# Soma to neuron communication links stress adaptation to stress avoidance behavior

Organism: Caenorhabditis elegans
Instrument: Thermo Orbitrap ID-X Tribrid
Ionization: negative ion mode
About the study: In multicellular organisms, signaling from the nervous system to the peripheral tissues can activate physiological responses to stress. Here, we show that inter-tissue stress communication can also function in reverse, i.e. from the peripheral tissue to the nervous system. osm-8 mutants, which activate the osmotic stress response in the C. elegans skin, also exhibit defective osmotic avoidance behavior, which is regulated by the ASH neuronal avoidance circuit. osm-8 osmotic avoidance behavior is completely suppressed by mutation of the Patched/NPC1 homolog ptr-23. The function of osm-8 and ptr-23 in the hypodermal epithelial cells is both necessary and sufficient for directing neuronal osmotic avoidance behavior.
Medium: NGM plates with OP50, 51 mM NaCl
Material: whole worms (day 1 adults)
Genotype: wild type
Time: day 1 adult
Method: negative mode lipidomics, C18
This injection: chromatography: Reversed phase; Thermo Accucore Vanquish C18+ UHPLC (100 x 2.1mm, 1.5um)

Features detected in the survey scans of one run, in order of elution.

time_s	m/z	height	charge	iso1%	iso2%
1022	629.4913	6.3e4	-	-	-
1022	314.0099	5.5e4	-	-	-
1024	798.6006	1.9e5	1	45	-
1024	846.6576	1.5e5	1	50	-
1024	995.7265	1.4e5	1	48	-
1024	643.5629	1.0e5	-	-	-
1024	876.6597	7.3e4	-	-	-
1024	289.9983	6.2e4	-	-	-
1024	271.0823	6.2e4	-	-	-
1025	941.6931	1.1e5	-	-	-
1025	365.2671	1.1e5	-	-	-
1025	337.2360	6.6e4	-	-	-
1027	741.5674	2.5e5	-	-	-
1027	678.6039	7.8e4	-	-	-
1028	670.5991	5.6e5	1	42	-
1028	423.4205	5.1e5	-	-	-
1028	854.5880	3.8e5	-	-	-
1028	746.5695	2.4e5	-	-	-
1030	824.5780	5.6e5	1	45	-
1030	592.5664	3.5e5	-	-	-
1030	812.6604	3.4e5	-	-	-
1031	810.6009	4.8e5	1	64	-
1031	1396.1705	3.9e5	1	129	44
1031	752.5497	3.6e5	1	47	-
1031	847.6892	3.5e5	1	56	-
1031	443.2469	1.7e5	-	-	-
1031	752.6400	1.5e5	1	69	-
1031	743.6229	7.5e4	-	-	-
1033	1277.1767	5.6e5	-	-	-
1033	665.5832	4.3e5	1	42	-
1033	740.6040	3.0e5	-	-	-
1033	900.6688	2.9e5	1	62	-
1033	752.6036	2.9e5	1	47	-
1033	710.5928	2.8e5	-	-	-
1033	712.6091	2.5e5	-	-	-
1033	726.5891	1.7e5	-	-	-
1033	696.5769	1.7e5	-	-	-
1033	882.7027	1.5e5	-	-	-
1033	589.3228	6.6e4	-	-	-
1034	796.6294	4.6e5	1	47	-
